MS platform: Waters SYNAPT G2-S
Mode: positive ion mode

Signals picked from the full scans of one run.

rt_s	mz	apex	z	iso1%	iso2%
424	343.1638	2.4e3	-	-	-
424	824.5496	2.4e3	-	-	-
424	147.0766	2.3e3	-	-	-
424	395.1670	2.1e3	-	-	-
424	301.1167	2.0e3	-	-	-
424	409.1815	1.9e3	-	-	-
424	298.1859	1.6e3	-	-	-
424	203.1026	1.6e3	-	-	-
424	675.3522	1.5e3	-	-	-
424	100.0759	1.5e3	-	-	-
424	453.2077	1.4e3	-	-	-
424	249.1338	1.4e3	-	-	-
424	497.2322	1.1e3	-	-	-
424	612.1838	1.0e3	-	-	-
424	225.1612	9.0e2	-	-	-
424	460.2472	8.8e2	-	-	-
424	503.1045	8.3e2	-	-	-
429	429.2385	6.5e3	-	-	-
429	292.2011	4.0e3	-	-	-
429	178.1435	2.0e3	-	-	-
429	275.1743	2.0e3	-	-	-
429	102.0551	1.9e3	-	-	-
429	348.3247	1.2e3	-	-	-
429	230.1861	7.9e2	-	-	-
432	350.2176	5.7e3	-	-	-
432	299.1369	4.1e3	-	-	-
432	461.2515	3.5e3	-	-	-
432	136.0757	2.3e3	-	-	-
432	738.2857	1.6e3	-	-	-
432	156.0765	1.0e3	-	-	-
432	486.5025	8.8e2	-	-	-
432	499.2869	7.2e2	-	-	-
441	132.1020	6.8e3	-	-	-
441	223.1073	5.1e3	-	-	-
441	159.0653	2.9e3	-	-	-
441	189.1346	2.6e3	-	-	-
441	515.5377	7.9e2	-	-	-
445	565.1607	1.0e4	-	-	-
445	549.1865	8.4e3	-	-	-
445	413.2642	4.6e3	-	-	-
445	181.0972	3.1e3	-	-	-
445	213.1587	2.2e3	-	-	-
445	188.0053	2.0e3	-	-	-
445	176.1283	1.5e3	-	-	-
445	176.8753	8.7e2	-	-	-
449	240.1087	9.1e3	-	-	-
449	577.3318	7.6e3	1	34	-
449	133.0320	7.2e3	-	-	-
449	833.2384	5.9e3	-	-	-
449	196.0827	4.4e3	-	-	-
449	238.0928	3.6e3	-	-	-
449	171.0765	3.5e3	-	-	-
449	144.0469	2.9e3	-	-	-
449	835.2353	2.6e3	1	50	-
449	122.0713	2.3e3	-	-	-
449	280.0958	1.8e3	-	-	-
449	150.0576	1.3e3	-	-	-
449	464.2655	1.3e3	-	-	-
449	265.1115	1.3e3	-	-	-
449	104.0533	1.1e3	-	-	-
449	595.3087	1.1e3	-	-	-
449	512.7824	8.7e2	-	-	-
449	161.1329	7.9e2	-	-	-
449	371.2270	7.0e2	-	-	-
449	482.2699	7.0e2	-	-	-
449	286.1750	6.2e2	-	-	-
449	209.1287	5.9e2	-	-	-
453	150.0219	5.1e3	-	-	-
453	205.0039	4.4e3	-	-	-
453	243.0952	3.4e3	-	-	-
453	130.0500	3.0e3	-	-	-
453	266.1960	1.1e3	-	-	-
453	306.3063	5.9e2	-	-	-
458	536.1633	6.4e2	-	-	-
461	555.2533	9.2e2	-	-	-
461	482.2756	7.2e2	-	-	-
466	141.0482	9.1e3	-	-	-
466	479.2605	2.0e3	-	-	-
466	761.3847	6.6e2	-	-	-
466	809.2861	6.0e2	-	-	-
469	229.1546	1.1e4	-	-	-
469	398.0303	9.6e3	-	-	-
469	273.0175	7.6e3	-	-	-
469	523.0446	6.9e3	-	-	-
469	791.0441	5.4e3	-	-	-
469	664.0303	5.0e3	-	-	-
469	541.0165	3.5e3	-	-	-
469	270.0089	2.4e3	-	-	-
469	771.3743	1.6e3	-	-	-
469	769.3603	1.2e3	-	-	-
469	110.0074	9.4e2	-	-	-
469	613.1568	8.9e2	-	-	-
469	108.9960	6.2e2	-	-	-
474	395.2011	1.0e3	-	-	-
474	222.1695	8.5e2	-	-	-
474	327.1991	6.9e2	-	-	-
474	368.4240	6.4e2	-	-	-
478	157.0972	6.0e3	-	-	-
478	208.1692	4.8e3	-	-	-
478	282.0666	3.1e3	-	-	-
